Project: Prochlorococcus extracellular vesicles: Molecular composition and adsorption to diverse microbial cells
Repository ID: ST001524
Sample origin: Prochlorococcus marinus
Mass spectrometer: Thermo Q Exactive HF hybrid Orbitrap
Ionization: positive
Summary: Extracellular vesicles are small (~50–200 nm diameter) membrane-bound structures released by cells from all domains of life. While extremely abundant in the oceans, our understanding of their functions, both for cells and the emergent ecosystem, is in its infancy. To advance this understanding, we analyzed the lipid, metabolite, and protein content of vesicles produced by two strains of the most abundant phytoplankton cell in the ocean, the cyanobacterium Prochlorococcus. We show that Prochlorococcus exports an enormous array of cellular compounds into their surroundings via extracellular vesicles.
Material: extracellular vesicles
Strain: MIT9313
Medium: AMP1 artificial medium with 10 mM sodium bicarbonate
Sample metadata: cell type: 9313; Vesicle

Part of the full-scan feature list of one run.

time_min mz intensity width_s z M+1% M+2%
6.47 365.207 4.3e4 219 - - -
6.47 264.145 3.9e4 125 - - -
6.48 215.175 7.7e4 270 - - -
6.48 124.041 6.4e4 19 - - -
6.48 201.160 4.9e4 116 - - -
6.50 228.196 9.0e4 323 - - -
6.53 236.073 8.3e4 306 - - -
6.53 170.117 5.8e4 306 - - -
6.56 146.980 3.0e5 435 - - -
6.56 240.142 6.1e4 148 - - -
6.56 371.363 4.8e4 119 - - -
6.56 198.113 3.9e4 114 - - -
6.58 194.128 4.5e4 74 - - -
6.58 166.086 3.7e4 80 - - -
6.61 129.070 3.9e4 167 - - -
6.68 285.030 6.5e4 325 - - -
6.68 183.113 4.4e4 214 - - -
6.68 277.095 4.0e4 105 - - -
6.68 273.298 3.9e4 114 - - -
6.69 305.157 4.4e4 72 - - -
6.71 196.145 5.3e4 306 - - -
6.74 168.113 1.9e5 323 - - -
6.74 172.133 3.9e4 82 - - -
6.76 334.023 4.9e4 255 - - -
6.76 125.090 4.0e4 9 - - -
6.77 173.129 3.9e4 149 - - -
6.79 211.144 7.8e4 211 - - -
6.81 112.062 3.8e4 25 - - -
6.82 257.150 5.9e4 273 - - -
6.82 163.076 5.5e4 304 - - -
6.84 423.183 1.1e5 196 - - -
6.85 445.165 1.0e5 237 - - -
6.88 198.124 5.3e4 92 - - -
6.92 165.102 4.2e4 84 - - -
6.92 146.081 3.8e4 43 - - -
6.93 103.098 4.6e4 164 - - -
6.95 129.139 7.1e4 110 - - -
7.00 261.121 1.7e5 215 - - -
7.00 444.271 6.0e4 80 - - -
7.00 182.129 5.2e4 368 - - -
7.00 261.160 4.0e4 59 - - -
7.00 415.104 3.8e4 25 - - -
7.00 391.284 3.8e4 41 - - -
7.01 373.094 1.3e5 282 - - -
7.03 259.255 4.7e4 173 - - -
7.03 181.134 4.1e4 105 - - -
7.03 239.223 3.8e4 7 - - -
7.12 168.088 3.7e4 88 - - -
7.16 167.922 7.4e4 45 - - -
7.17 155.081 7.3e4 174 - - -
7.17 120.066 3.7e4 75 - - -
7.19 354.337 1.5e5 7 - - -
7.20 147.080 3.9e4 82 - - -
7.22 337.983 8.5e4 45 - - -
7.22 165.924 8.3e4 32 - - -
7.22 251.223 7.9e4 149 - - -
7.24 127.087 3.5e5 360 - - -
7.24 126.896 1.1e5 41 - - -
7.25 309.041 1.1e5 153 - - -
7.25 300.192 9.1e4 58 - - -
7.25 184.108 5.1e4 96 - - -
7.30 120.102 4.3e4 33 - - -
7.32 227.980 1.0e5 43 - - -
7.35 94.547 3.9e4 12 - - -
7.38 207.186 5.9e4 193 - - -
7.38 154.061 4.4e4 131 - - -
7.38 166.108 3.9e4 15 - - -
7.40 178.109 7.8e4 89 - - -
7.40 128.070 7.6e4 24 - - -
7.40 213.123 5.6e4 259 - - -
7.41 124.898 1.1e5 44 - - -
7.41 145.097 9.7e4 264 - - -
7.41 113.082 9.2e4 152 - - -
7.41 177.077 6.5e4 126 - - -
7.41 197.103 4.6e4 36 - - -
7.43 126.103 2.3e5 105 - - -
7.43 225.982 8.9e4 39 - - -
7.43 196.108 4.2e4 133 - - -
7.43 152.093 4.0e4 48 - - -
7.44 225.131 3.9e4 13 - - -
7.44 107.072 3.7e4 33 - - -
7.46 125.108 3.0e5 341 - - -
7.46 104.107 5.2e4 89 - - -
7.47 107.061 4.2e4 118 - - -
7.49 173.082 4.5e4 98 - - -
7.51 220.925 8.0e4 98 - - -
7.51 335.986 5.0e4 43 - - -
7.52 208.181 5.8e4 110 - - -
7.52 294.952 3.8e4 13 - - -
7.54 136.051 1.6e5 41 - - -
7.54 134.071 1.0e5 134 - - -
7.54 150.067 7.3e4 51 - - -
7.54 187.098 4.8e4 111 - - -
7.54 185.092 4.0e4 107 - - -
7.54 191.111 3.8e4 74 - - -
7.55 161.082 6.4e4 118 - - -
7.55 216.124 3.9e4 67 - - -
7.57 140.022 3.7e4 28 - - -
7.60 131.118 3.4e5 377 - - -
7.60 141.051 2.0e5 87 - - -
7.60 587.454 1.5e5 179 - - -
7.62 165.062 1.4e5 82 - - -
7.62 183.073 6.6e4 50 - - -
7.62 131.082 5.0e4 142 - - -
7.62 207.018 3.8e4 37 - - -
7.63 106.087 2.8e5 311 - - -
7.63 155.129 7.8e4 196 - - -
7.63 144.113 6.6e4 87 - - -
7.63 178.098 5.0e4 116 - - -
7.65 139.098 1.6e5 114 - - -
7.65 141.202 4.8e4 12 - - -
7.65 91.051 4.6e4 20 - - -
7.65 264.159 4.3e4 76 - - -
7.67 122.007 8.2e4 41 - - -
7.67 164.082 7.0e4 90 - - -
7.67 156.113 4.0e4 202 - - -
7.68 157.108 1.5e5 130 - - -
7.68 168.077 7.2e4 166 - - -
7.68 155.093 7.0e4 87 - - -
7.68 124.044 6.6e4 58 - - -
7.68 169.109 6.4e4 121 - - -
7.68 155.054 5.7e4 11 - - -
7.68 211.119 5.1e4 222 - - -
7.68 232.119 4.2e4 86 - - -
7.68 218.104 4.0e4 84 - - -
7.68 183.124 4.0e4 19 - - -
7.70 143.120 1.5e5 186 - - -
7.70 99.075 1.3e5 111 - - -
7.70 160.133 6.9e4 262 - - -
7.70 126.078 5.6e4 260 - - -
7.70 162.103 5.4e4 99 - - -
7.70 180.113 5.0e4 174 - - -
7.70 143.067 4.1e4 30 - - -
7.71 177.114 8.3e4 99 - - -
7.71 274.057 7.2e4 23 - - -
7.71 186.944 5.4e4 22 - - -
7.71 156.991 4.7e4 66 - - -
7.71 197.009 4.5e4 22 - - -
7.71 153.113 4.2e4 101 - - -
7.71 245.150 4.2e4 119 - - -
7.71 114.103 4.1e4 108 - - -
7.71 140.038 4.1e4 24 - - -
7.71 432.013 3.8e4 11 - - -
7.71 161.999 3.7e4 9 - - -
7.73 165.067 4.4e5 81 - - -
7.73 190.107 4.2e5 137 - - -
7.73 148.087 1.2e5 157 - - -
7.73 202.109 9.7e4 130 - - -
7.73 103.098 5.8e4 40 - - -
7.73 166.083 5.5e4 54 - - -
7.73 205.109 5.2e4 93 - - -
7.73 256.059 4.7e4 35 - - -
7.74 250.051 3.3e5 238 - - -
7.74 151.098 2.3e5 132 - - -
7.74 86.061 1.9e5 386 - - -
7.74 139.050 1.3e5 23 - - -
7.74 165.114 1.1e5 104 - - -
7.74 150.103 1.1e5 127 - - -
7.74 226.211 9.5e4 95 - - -
7.74 127.098 6.7e4 115 - - -
7.74 98.080 6.4e4 79 - - -
7.74 120.091 5.2e4 73 - - -
7.74 281.163 4.3e4 25 - - -
7.74 143.048 3.9e4 51 - - -
7.76 180.044 4.0e5 76 - - -
7.76 142.119 2.4e5 12 - - -
7.76 163.098 2.2e5 182 - - -
7.76 154.097 1.8e5 182 - - -
7.76 176.093 1.5e5 93 - - -
7.76 275.091 1.5e5 102 - - -
7.76 138.103 1.1e5 144 - - -
7.76 147.113 9.5e4 226 - - -
7.76 163.033 9.2e4 44 - - -
7.76 193.109 9.0e4 121 - - -
7.76 129.077 8.9e4 170 - - -
7.76 189.114 5.4e4 111 - - -
7.76 207.124 4.8e4 161 - - -
7.76 142.061 4.7e4 323 - - -
7.76 172.110 4.7e4 133 - - -
7.76 120.973 4.2e4 25 - - -
7.76 137.107 4.1e4 126 - - -
7.78 187.144 7.9e4 308 - - -
7.78 181.031 5.4e4 27 - - -
7.78 532.203 5.0e4 47 - - -
7.78 381.110 4.4e4 78 - - -
7.78 482.406 4.3e4 6 - - -
7.78 152.093 4.0e4 29 - - -
7.79 87.056 2.4e5 290 - - -
7.79 187.108 1.1e5 160 - - -
7.79 99.067 8.5e4 137 - - -
7.79 182.092 4.8e4 197 - - -
7.81 137.082 2.4e5 114 - - -
7.81 125.038 2.1e5 74 - - -
7.81 124.041 1.8e5 69 - - -
7.81 151.035 1.4e5 79 - - -
7.81 175.098 1.3e5 120 - - -
7.81 166.098 1.3e5 217 - - -
7.81 206.104 5.3e4 150 - - -
7.82 179.054 7.1e4 74 - - -
7.82 146.117 7.1e4 184 - - -
